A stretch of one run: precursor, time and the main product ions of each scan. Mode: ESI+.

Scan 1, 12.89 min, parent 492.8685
|| Peak || mass/charge || norm. int. ||
|| 1 || 115.117 || 35 ||
|| 2 || 117.091 || 33 ||
|| 3 || 163.143 || 25 ||
|| 4 || 180.070 || 27 ||
|| 5 || 197.126 || 34 ||
|| 6 || 242.281 || 27 ||
|| 7 || 279.120 || 25 ||
|| 8 || 305.284 || 30 ||
|| 9 || 431.347 || 69 ||
|| 10 || 433.364 || 56 ||
|| 11 || 446.353 || 52 ||
|| 12 || 447.289 || 32 ||
|| 13 || 490.348 || 46 ||
|| 14 || 491.363 || 100 ||

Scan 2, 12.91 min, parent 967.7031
|| Peak || mass/charge || norm. int. ||
|| 1 || 115.112 || 3 ||
|| 2 || 116.114 || 3 ||
|| 3 || 173.153 || 5 ||
|| 4 || 174.159 || 3 ||
|| 5 || 309.281 || 2 ||
|| 6 || 311.679 || 2 ||
|| 7 || 905.579 || 2 ||
|| 8 || 963.747 || 3 ||
|| 9 || 964.566 || 3 ||
|| 10 || 964.620 || 2 ||
|| 11 || 964.750 || 5 ||
|| 12 || 965.585 || 2 ||
|| 13 || 965.665 || 3 ||
|| 14 || 967.692 || 100 ||

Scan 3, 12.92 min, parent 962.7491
|| Peak || mass/charge || norm. int. ||
|| 1 || 115.072 || 9 ||
|| 2 || 115.112 || 42 ||
|| 3 || 117.095 || 34 ||
|| 4 || 173.155 || 100 ||
|| 5 || 174.160 || 12 ||
|| 6 || 231.196 || 38 ||
|| 7 || 232.199 || 12 ||
|| 8 || 347.270 || 10 ||
|| 9 || 421.205 || 9 ||
|| 10 || 513.240 || 10 ||
|| 11 || 893.608 || 9 ||
|| 12 || 959.533 || 9 ||
|| 13 || 960.647 || 13 ||
|| 14 || 962.737 || 41 ||

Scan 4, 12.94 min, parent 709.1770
|| Peak || mass/charge || norm. int. ||
|| 1 || 284.270 || 23 ||
|| 2 || 287.008 || 17 ||
|| 3 || 301.060 || 21 ||
|| 4 || 309.278 || 23 ||
|| 5 || 357.070 || 36 ||
|| 6 || 361.026 || 22 ||
|| 7 || 362.026 || 17 ||
|| 8 || 365.137 || 100 ||
|| 9 || 366.147 || 23 ||
|| 10 || 646.440 || 19 ||
|| 11 || 649.427 || 21 ||
|| 12 || 705.469 || 26 ||
|| 13 || 706.451 || 24 ||
|| 14 || 707.167 || 100 ||

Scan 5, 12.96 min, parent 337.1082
|| Peak || mass/charge || norm. int. ||
|| 1 || 107.087 || 10 ||
|| 2 || 161.096 || 6 ||
|| 3 || 194.078 || 9 ||
|| 4 || 207.135 || 6 ||
|| 5 || 235.130 || 6 ||
|| 6 || 274.189 || 7 ||
|| 7 || 277.184 || 6 ||
|| 8 || 291.180 || 10 ||
|| 9 || 293.180 || 9 ||
|| 10 || 294.172 || 7 ||
|| 11 || 335.169 || 7 ||
|| 12 || 335.235 || 7 ||
|| 13 || 335.357 || 12 ||
|| 14 || 337.105 || 100 ||

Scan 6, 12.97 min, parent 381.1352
|| Peak || mass/charge || norm. int. ||
|| 1 || 112.073 || 5 ||
|| 2 || 131.088 || 7 ||
|| 3 || 193.080 || 5 ||
|| 4 || 220.164 || 4 ||
|| 5 || 234.116 || 6 ||
|| 6 || 236.132 || 5 ||
|| 7 || 261.261 || 6 ||
|| 8 || 263.140 || 4 ||
|| 9 || 279.177 || 5 ||
|| 10 || 291.169 || 20 ||
|| 11 || 295.202 || 5 ||
|| 12 || 336.231 || 17 ||
|| 13 || 337.232 || 6 ||
|| 14 || 381.131 || 100 ||

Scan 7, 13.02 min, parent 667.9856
|| Peak || mass/charge || norm. int. ||
|| 1 || 108.088 || 28 ||
|| 2 || 117.093 || 27 ||
|| 3 || 118.097 || 22 ||
|| 4 || 137.106 || 37 ||
|| 5 || 175.132 || 51 ||
|| 6 || 177.120 || 26 ||
|| 7 || 233.173 || 51 ||
|| 8 || 365.132 || 19 ||
|| 9 || 445.278 || 23 ||
|| 10 || 505.334 || 28 ||
|| 11 || 605.436 || 21 ||
|| 12 || 665.453 || 100 ||
|| 13 || 666.369 || 19 ||
|| 14 || 666.472 || 63 ||

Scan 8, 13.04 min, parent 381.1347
|| Peak || mass/charge || norm. int. ||
|| 1 || 112.079 || 63 ||
|| 2 || 126.091 || 26 ||
|| 3 || 149.058 || 50 ||
|| 4 || 225.158 || 26 ||
|| 5 || 234.109 || 44 ||
|| 6 || 235.114 || 46 ||
|| 7 || 236.126 || 39 ||
|| 8 || 264.174 || 24 ||
|| 9 || 291.171 || 96 ||
|| 10 || 292.168 || 38 ||
|| 11 || 295.168 || 23 ||
|| 12 || 295.206 || 27 ||
|| 13 || 336.227 || 100 ||
|| 14 || 337.226 || 22 ||

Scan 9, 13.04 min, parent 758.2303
|| Peak || mass/charge || norm. int. ||
|| 1 || 167.056 || 28 ||
|| 2 || 225.042 || 22 ||
|| 3 || 239.095 || 30 ||
|| 4 || 281.054 || 16 ||
|| 5 || 299.060 || 100 ||
|| 6 || 300.065 || 26 ||
|| 7 || 341.019 || 16 ||
|| 8 || 355.070 || 36 ||
|| 9 || 359.027 || 47 ||
|| 10 || 415.035 || 34 ||
|| 11 || 429.091 || 20 ||
|| 12 || 430.094 || 15 ||
|| 13 || 503.109 || 22 ||
|| 14 || 505.106 || 13 ||

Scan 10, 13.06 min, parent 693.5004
|| Peak || mass/charge || norm. int. ||
|| 1 || 217.102 || 11 ||
|| 2 || 310.276 || 13 ||
|| 3 || 366.140 || 12 ||
|| 4 || 417.245 || 16 ||
|| 5 || 573.453 || 36 ||
|| 6 || 574.470 || 13 ||
|| 7 || 575.452 || 13 ||
|| 8 || 631.445 || 13 ||
|| 9 || 633.470 || 23 ||
|| 10 || 634.461 || 12 ||
|| 11 || 635.499 || 13 ||
|| 12 || 690.514 || 12 ||
|| 13 || 691.469 || 58 ||
|| 14 || 693.491 || 100 ||

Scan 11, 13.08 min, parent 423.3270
|| Peak || mass/charge || norm. int. ||
|| 1 || 123.044 || 10 ||
|| 2 || 189.124 || 5 ||
|| 3 || 195.105 || 5 ||
|| 4 || 213.157 || 9 ||
|| 5 || 229.064 || 5 ||
|| 6 || 233.070 || 6 ||
|| 7 || 253.147 || 5 ||
|| 8 || 322.185 || 6 ||
|| 9 || 333.129 || 7 ||
|| 10 || 365.132 || 7 ||
|| 11 || 365.191 || 7 ||
|| 12 || 378.241 || 12 ||
|| 13 || 421.255 || 7 ||
|| 14 || 423.323 || 100 ||

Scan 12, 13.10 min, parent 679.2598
|| Peak || mass/charge || norm. int. ||
|| 1 || 337.103 || 56 ||
|| 2 || 338.110 || 10 ||
|| 3 || 365.135 || 100 ||
|| 4 || 366.138 || 18 ||
|| 5 || 495.263 || 9 ||
|| 6 || 551.334 || 5 ||
|| 7 || 607.392 || 5 ||
|| 8 || 663.449 || 4 ||
|| 9 || 677.430 || 4 ||

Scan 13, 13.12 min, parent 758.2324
|| Peak || mass/charge || norm. int. ||
|| 1 || 167.055 || 35 ||
|| 2 || 225.043 || 24 ||
|| 3 || 239.095 || 43 ||
|| 4 || 281.049 || 14 ||
|| 5 || 299.062 || 100 ||
|| 6 || 300.061 || 27 ||
|| 7 || 301.061 || 18 ||
|| 8 || 355.069 || 31 ||
|| 9 || 359.029 || 59 ||
|| 10 || 360.028 || 15 ||
|| 11 || 415.035 || 28 ||
|| 12 || 416.035 || 14 ||
|| 13 || 429.087 || 25 ||
|| 14 || 503.107 || 20 ||

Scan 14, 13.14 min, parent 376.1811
|| Peak || mass/charge || norm. int. ||
|| 1 || 105.030 || 14 ||
|| 2 || 109.065 || 9 ||
|| 3 || 118.980 || 8 ||
|| 4 || 125.055 || 7 ||
|| 5 || 149.059 || 100 ||
|| 6 || 151.145 || 7 ||
|| 7 || 209.090 || 7 ||
|| 8 || 264.167 || 6 ||
|| 9 || 295.171 || 6 ||
|| 10 || 314.177 || 6 ||
|| 11 || 319.072 || 7 ||
|| 12 || 319.208 || 8 ||
|| 13 || 359.179 || 6 ||
|| 14 || 362.193 || 6 ||

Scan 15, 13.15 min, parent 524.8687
|| Peak || mass/charge || norm. int. ||
|| 1 || 115.112 || 6 ||
|| 2 || 173.160 || 7 ||
|| 3 || 263.096 || 5 ||
|| 4 || 295.142 || 8 ||
|| 5 || 314.273 || 5 ||
|| 6 || 382.295 || 5 ||
|| 7 || 460.401 || 5 ||
|| 8 || 465.363 || 6 ||
|| 9 || 469.217 || 6 ||
|| 10 || 503.366 || 9 ||
|| 11 || 522.375 || 7 ||
|| 12 || 522.601 || 15 ||
|| 13 || 523.360 || 10 ||
|| 14 || 524.864 || 100 ||

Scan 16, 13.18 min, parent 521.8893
|| Peak || mass/charge || norm. int. ||
|| 1 || 101.097 || 27 ||
|| 2 || 115.103 || 27 ||
|| 3 || 117.092 || 51 ||
|| 4 || 173.154 || 100 ||
|| 5 || 174.154 || 51 ||
|| 6 || 175.133 || 32 ||
|| 7 || 337.096 || 29 ||
|| 8 || 371.231 || 31 ||
|| 9 || 387.283 || 27 ||
|| 10 || 461.352 || 30 ||
|| 11 || 487.317 || 32 ||
|| 12 || 518.829 || 32 ||
|| 13 || 519.367 || 50 ||
|| 14 || 519.395 || 45 ||

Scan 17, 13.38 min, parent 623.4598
|| Peak || mass/charge || norm. int. ||
|| 1 || 117.091 || 12 ||
|| 2 || 133.086 || 100 ||
|| 3 || 134.089 || 13 ||
|| 4 || 144.080 || 20 ||
|| 5 || 155.098 || 15 ||
|| 6 || 175.095 || 15 ||
|| 7 || 177.113 || 89 ||
|| 8 || 221.138 || 40 ||
|| 9 || 283.178 || 12 ||
|| 10 || 311.294 || 14 ||
|| 11 || 333.189 || 14 ||
|| 12 || 377.216 || 29 ||
|| 13 || 619.906 || 24 ||
|| 14 || 620.409 || 21 ||

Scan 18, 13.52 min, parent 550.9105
|| Peak || mass/charge || norm. int. ||
|| 1 || 117.093 || 69 ||
|| 2 || 173.154 || 100 ||
|| 3 || 174.157 || 40 ||
|| 4 || 175.164 || 31 ||
|| 5 || 177.114 || 30 ||
|| 6 || 231.197 || 52 ||
|| 7 || 289.239 || 33 ||
|| 8 || 313.191 || 28 ||
|| 9 || 355.081 || 32 ||
|| 10 || 429.278 || 28 ||
|| 11 || 445.315 || 46 ||
|| 12 || 492.373 || 39 ||
|| 13 || 545.381 || 28 ||
|| 14 || 549.369 || 30 ||

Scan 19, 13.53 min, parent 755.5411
|| Peak || mass/charge || norm. int. ||
|| 1 || 133.086 || 100 ||
|| 2 || 144.078 || 16 ||
|| 3 || 166.089 || 27 ||
|| 4 || 177.112 || 69 ||
|| 5 || 188.105 || 25 ||
|| 6 || 210.118 || 16 ||
|| 7 || 221.140 || 36 ||
|| 8 || 232.131 || 17 ||
|| 9 || 283.177 || 20 ||
|| 10 || 311.290 || 14 ||
|| 11 || 313.310 || 16 ||
|| 12 || 357.337 || 13 ||
|| 13 || 751.986 || 17 ||
|| 14 || 755.532 || 14 ||

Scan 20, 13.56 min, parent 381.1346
|| Peak || mass/charge || norm. int. ||
|| 1 || 112.070 || 4 ||
|| 2 || 121.065 || 4 ||
|| 3 || 166.083 || 4 ||
|| 4 || 234.116 || 10 ||
|| 5 || 235.113 || 6 ||
|| 6 || 263.133 || 4 ||
|| 7 || 264.169 || 4 ||
|| 8 || 291.171 || 8 ||
|| 9 || 293.179 || 4 ||
|| 10 || 336.240 || 9 ||
|| 11 || 337.224 || 13 ||
|| 12 || 379.209 || 7 ||
|| 13 || 379.266 || 6 ||
|| 14 || 381.131 || 100 ||

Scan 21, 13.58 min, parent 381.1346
|| Peak || mass/charge || norm. int. ||
|| 1 || 114.087 || 5 ||
|| 2 || 139.071 || 4 ||
|| 3 || 206.077 || 3 ||
|| 4 || 207.115 || 3 ||
|| 5 || 207.137 || 3 ||
|| 6 || 263.139 || 3 ||
|| 7 || 291.169 || 12 ||
|| 8 || 292.173 || 4 ||
|| 9 || 320.096 || 4 ||
|| 10 || 320.197 || 4 ||
|| 11 || 336.175 || 3 ||
|| 12 || 336.229 || 12 ||
|| 13 || 337.229 || 5 ||
|| 14 || 381.132 || 100 ||

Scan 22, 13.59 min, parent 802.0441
|| Peak || mass/charge || norm. int. ||
|| 1 || 133.087 || 100 ||
|| 2 || 144.077 || 20 ||
|| 3 || 161.117 || 15 ||
|| 4 || 166.091 || 23 ||
|| 5 || 175.095 || 18 ||
|| 6 || 177.111 || 87 ||
|| 7 || 188.104 || 59 ||
|| 8 || 210.120 || 22 ||
|| 9 || 221.139 || 28 ||
|| 10 || 232.131 || 19 ||
|| 11 || 311.298 || 14 ||
|| 12 || 313.308 || 18 ||
|| 13 || 333.188 || 14 ||
|| 14 || 377.216 || 14 ||

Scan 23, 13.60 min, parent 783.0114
|| Peak || mass/charge || norm. int. ||
|| 1 || 117.091 || 4 ||
|| 2 || 133.087 || 12 ||
|| 3 || 144.081 || 13 ||
|| 4 || 177.112 || 13 ||
|| 5 || 188.105 || 6 ||
|| 6 || 210.116 || 5 ||
|| 7 || 221.141 || 5 ||
|| 8 || 333.185 || 5 ||
|| 9 || 377.213 || 6 ||
|| 10 || 780.018 || 14 ||
|| 11 || 780.525 || 13 ||
|| 12 || 781.034 || 10 ||
|| 13 || 781.483 || 7 ||
|| 14 || 783.000 || 100 ||

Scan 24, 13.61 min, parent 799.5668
|| Peak || mass/charge || norm. int. ||
|| 1 || 117.092 || 18 ||
|| 2 || 133.087 || 100 ||
|| 3 || 161.119 || 13 ||
|| 4 || 177.112 || 66 ||
|| 5 || 188.104 || 33 ||
|| 6 || 199.129 || 12 ||
|| 7 || 221.140 || 33 ||
|| 8 || 225.255 || 15 ||
|| 9 || 232.131 || 20 ||
|| 10 || 239.152 || 12 ||
|| 11 || 283.177 || 12 ||
|| 12 || 311.292 || 18 ||
|| 13 || 313.310 || 13 ||
|| 14 || 357.340 || 13 ||

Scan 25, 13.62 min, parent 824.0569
|| Peak || mass/charge || norm. int. ||
|| 1 || 133.086 || 100 ||
|| 2 || 166.090 || 27 ||
|| 3 || 175.095 || 31 ||
|| 4 || 177.113 || 81 ||
|| 5 || 178.116 || 15 ||
|| 6 || 188.107 || 18 ||
|| 7 || 210.117 || 16 ||
|| 8 || 221.138 || 42 ||
|| 9 || 232.130 || 18 ||
|| 10 || 283.177 || 18 ||
|| 11 || 311.296 || 25 ||
|| 12 || 377.219 || 18 ||
|| 13 || 821.567 || 41 ||
|| 14 || 824.046 || 95 ||

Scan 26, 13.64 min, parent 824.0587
|| Peak || mass/charge || norm. int. ||
|| 1 || 117.093 || 20 ||
|| 2 || 133.087 || 100 ||
|| 3 || 144.077 || 18 ||
|| 4 || 161.117 || 17 ||
|| 5 || 166.091 || 31 ||
|| 6 || 177.111 || 71 ||
|| 7 || 188.107 || 18 ||
|| 8 || 210.119 || 18 ||
|| 9 || 221.135 || 22 ||
|| 10 || 311.296 || 21 ||
|| 11 || 313.309 || 18 ||
|| 12 || 333.189 || 18 ||
|| 13 || 821.570 || 25 ||
|| 14 || 824.052 || 56 ||

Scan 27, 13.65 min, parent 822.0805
|| Peak || mass/charge || norm. int. ||
|| 1 || 133.088 || 100 ||
|| 2 || 144.078 || 26 ||
|| 3 || 166.091 || 16 ||
|| 4 || 175.096 || 20 ||
|| 5 || 177.112 || 72 ||
|| 6 || 188.104 || 22 ||
|| 7 || 221.140 || 28 ||
|| 8 || 232.134 || 17 ||
|| 9 || 283.176 || 22 ||
|| 10 || 311.298 || 13 ||
|| 11 || 313.310 || 16 ||
|| 12 || 327.198 || 19 ||
|| 13 || 357.336 || 15 ||
|| 14 || 819.583 || 25 ||

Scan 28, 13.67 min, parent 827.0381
|| Peak || mass/charge || norm. int. ||
|| 1 || 133.086 || 8 ||
|| 2 || 161.121 || 5 ||
|| 3 || 166.092 || 7 ||
|| 4 || 177.112 || 11 ||
|| 5 || 188.108 || 18 ||
|| 6 || 210.121 || 10 ||
|| 7 || 283.177 || 9 ||
|| 8 || 333.187 || 7 ||
|| 9 || 344.255 || 6 ||
|| 10 || 419.230 || 5 ||
|| 11 || 824.061 || 15 ||
|| 12 || 824.547 || 24 ||
|| 13 || 825.047 || 7 ||
|| 14 || 827.030 || 100 ||

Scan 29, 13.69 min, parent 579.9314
|| Peak || mass/charge || norm. int. ||
|| 1 || 95.088 || 21 ||
|| 2 || 115.114 || 24 ||
|| 3 || 117.094 || 45 ||
|| 4 || 133.086 || 41 ||
|| 5 || 159.138 || 26 ||
|| 6 || 173.154 || 100 ||
|| 7 || 177.111 || 31 ||
|| 8 || 195.097 || 20 ||
|| 9 || 271.126 || 25 ||
|| 10 || 289.240 || 47 ||
|| 11 || 311.221 || 20 ||
|| 12 || 337.116 || 24 ||
|| 13 || 429.285 || 23 ||
|| 14 || 577.418 || 29 ||

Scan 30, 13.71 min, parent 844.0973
|| Peak || mass/charge || norm. int. ||
|| 1 || 133.087 || 100 ||
|| 2 || 144.076 || 33 ||
|| 3 || 166.088 || 24 ||
|| 4 || 177.114 || 73 ||
|| 5 || 188.106 || 22 ||
|| 6 || 199.127 || 20 ||
|| 7 || 210.116 || 23 ||
|| 8 || 221.139 || 48 ||
|| 9 || 232.132 || 28 ||
|| 10 || 283.176 || 22 ||
|| 11 || 357.339 || 23 ||
|| 12 || 375.201 || 19 ||
|| 13 || 377.213 || 30 ||
|| 14 || 844.090 || 27 ||

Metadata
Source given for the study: Colostethus panamansis
Mass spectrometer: maXis
Run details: extract: ethyl acetate; medium: R2A broth; setting: dorsal skin
Title: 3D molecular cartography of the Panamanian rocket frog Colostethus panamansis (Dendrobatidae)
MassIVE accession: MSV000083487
